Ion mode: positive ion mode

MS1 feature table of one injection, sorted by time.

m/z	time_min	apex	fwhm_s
654.567	17.51	1.4e2	4
690.663	17.51	1.2e2	11
740.631	17.51	8.3e1	5
470.449	17.51	8.2e1	3
832.214	17.51	7.4e1	14
554.441	17.51	7.4e1	6
430.317	17.51	4.7e1	7
906.232	17.51	3.5e1	5
633.588	17.52	1.5e2	10
487.374	17.52	1.3e2	7
559.472	17.52	1.3e2	7
495.450	17.52	1.2e2	4
637.627	17.52	1.0e2	5
483.443	17.52	1.0e2	10
675.623	17.52	9.9e1	13
501.397	17.52	9.7e1	6
721.580	17.52	8.4e1	6
684.180	17.52	8.2e1	6
540.428	17.52	8.0e1	9
102.091	17.52	7.1e1	54
497.377	17.52	5.5e1	10
693.673	17.52	5.3e1	5
384.348	17.52	3.8e1	3
547.479	17.53	1.5e2	9
621.590	17.53	1.5e2	18
465.402	17.53	1.3e2	15
678.665	17.53	1.3e2	8
617.558	17.53	1.1e2	7
643.555	17.53	1.1e2	8
453.401	17.53	1.1e2	12
668.586	17.53	1.1e2	6
448.381	17.53	9.0e1	12
625.624	17.53	7.0e1	6
724.609	17.53	7.0e1	3
432.347	17.53	5.6e1	6
865.651	17.53	5.0e1	7
514.523	17.53	4.9e1	6
322.291	17.53	4.7e1	8
512.404	17.54	1.4e2	4
647.601	17.54	1.1e2	7
712.615	17.54	1.1e2	7
655.559	17.54	9.8e1	4
488.402	17.54	9.8e1	4
408.343	17.54	8.9e1	5
665.649	17.54	8.1e1	4
597.603	17.54	7.9e1	12
541.545	17.54	7.4e1	3
609.487	17.54	5.9e1	5
675.491	17.54	5.2e1	4
457.339	17.54	4.6e1	5
545.459	17.55	1.3e2	12
570.588	17.55	6.6e1	9
691.656	17.55	6.2e1	4
667.540	17.55	6.0e1	4
398.355	17.55	5.6e1	3
519.443	17.56	1.4e2	20
479.422	17.56	1.3e2	31
493.432	17.56	1.3e2	5
686.631	17.56	1.2e2	9
638.536	17.56	7.1e1	5
507.453	17.56	1.5e2	9
638.632	17.56	1.5e2	7
623.598	17.56	1.4e2	11
425.367	17.56	1.1e2	22
651.637	17.56	9.3e1	4
397.332	17.56	9.0e1	4
625.621	17.56	8.7e1	9
692.683	17.56	8.0e1	7
583.588	17.56	7.9e1	7
659.505	17.56	7.8e1	15
741.637	17.56	6.4e1	4
774.568	17.56	5.0e1	4
652.649	17.57	1.2e2	11
514.422	17.57	8.7e1	8
528.538	17.57	5.8e1	3
354.289	17.57	5.6e1	5
381.318	17.57	5.1e1	8
490.426	17.58	1.3e2	11
511.485	17.58	1.0e2	4
484.471	17.58	8.8e1	3
182.189	17.58	4.4e1	3
470.451	17.59	9.7e1	6
411.359	17.59	8.7e1	4
675.639	17.59	7.4e1	5
433.342	17.59	7.4e1	5
748.566	17.59	6.1e1	4
523.839	17.59	5.9e1	11
679.664	17.59	5.8e1	5
649.613	17.60	1.3e2	7
474.388	17.60	9.4e1	12
660.485	17.60	6.2e1	5
612.616	17.60	6.0e1	5
415.295	17.61	1.0e2	23
619.435	17.61	7.0e1	7
744.570	17.61	6.3e1	7
145.987	17.61	5.3e1	7
638.641	17.61	1.1e2	6
313.232	17.61	1.0e2	16
781.171	17.61	8.5e1	4
371.270	17.61	8.0e1	9
435.355	17.61	7.6e1	4
471.350	17.61	5.5e1	4
229.136	17.61	5.2e1	9
331.205	17.61	4.2e1	5
487.367	17.62	1.4e2	6
273.165	17.62	1.4e2	17
547.386	17.62	1.1e2	5
559.483	17.62	1.0e2	3
637.628	17.62	9.6e1	7
675.513	17.62	8.6e1	8
568.457	17.62	8.3e1	4
707.480	17.62	7.8e1	5
751.504	17.62	7.0e1	6
792.225	17.62	5.5e1	4
734.576	17.62	5.0e1	6
732.705	17.62	4.7e1	4
690.522	17.62	4.2e1	4
674.632	17.63	1.4e2	4
429.312	17.63	1.2e2	13
459.338	17.63	1.2e2	16
597.595	17.63	9.7e1	14
439.391	17.63	8.9e1	4
486.386	17.63	8.7e1	12
687.612	17.63	7.8e1	4
790.226	17.63	7.1e1	5
215.126	17.63	6.4e1	7
457.340	17.63	6.2e1	6
752.668	17.63	5.0e1	6
533.351	17.64	1.1e2	15
501.402	17.64	9.2e1	7
663.464	17.64	9.0e1	6
791.227	17.64	6.3e1	4
705.499	17.64	5.9e1	5
745.575	17.64	5.9e1	5
406.331	17.64	5.2e1	3
472.369	17.64	5.1e1	3
621.399	17.64	4.4e1	3
490.423	17.65	1.2e2	3
617.564	17.65	1.1e2	6
397.342	17.65	9.0e1	4
723.574	17.65	8.3e1	4
432.342	17.65	4.4e1	5
712.608	17.66	1.2e2	6
503.416	17.66	1.2e2	7
499.393	17.66	1.0e2	19
498.492	17.66	9.1e1	4
719.535	17.66	7.3e1	8
666.550	17.66	7.0e1	2
402.280	17.66	6.0e1	8
725.618	17.66	5.8e1	5
639.635	17.66	5.8e1	5
532.355	17.66	5.3e1	4
444.333	17.66	5.3e1	6
358.256	17.66	4.7e1	7
512.404	17.67	1.3e2	13
467.412	17.67	1.3e2	6
690.658	17.67	1.2e2	8
540.430	17.67	9.5e1	5
689.513	17.67	8.4e1	6
434.366	17.67	6.9e1	7
336.295	17.67	4.4e1	5
643.546	17.67	1.3e2	6
698.588	17.67	1.2e2	4
415.299	17.67	9.3e1	7
513.511	17.67	4.5e1	7
489.403	17.68	1.3e2	5
647.596	17.68	1.2e2	13
599.507	17.68	1.2e2	5
631.573	17.68	1.2e2	4
663.638	17.68	1.1e2	20
711.614	17.68	6.8e1	3
587.357	17.68	6.0e1	8
759.577	17.68	5.9e1	7
665.666	17.68	5.6e1	5
525.401	17.68	5.2e1	4
473.363	17.69	1.4e2	6
678.661	17.69	1.4e2	7
596.483	17.69	1.2e2	13
395.327	17.69	7.9e1	6
639.521	17.69	7.4e1	3
528.537	17.69	5.7e1	10
430.324	17.69	5.2e1	8
413.267	17.69	4.6e1	5
533.466	17.70	1.4e2	20
539.515	17.70	1.4e2	5
638.632	17.70	1.4e2	3
463.388	17.70	1.3e2	12
498.484	17.70	1.0e2	4
474.388	17.70	9.6e1	8
484.470	17.70	9.0e1	6
692.676	17.70	8.9e1	9
406.328	17.70	5.6e1	5
493.436	17.71	1.5e2	28
649.617	17.71	1.3e2	8
655.552	17.71	9.9e1	9
700.650	17.71	8.5e1	6
651.645	17.71	7.1e1	5
584.585	17.71	7.1e1	5
444.344	17.71	5.7e1	4
772.586	17.71	5.4e1	8
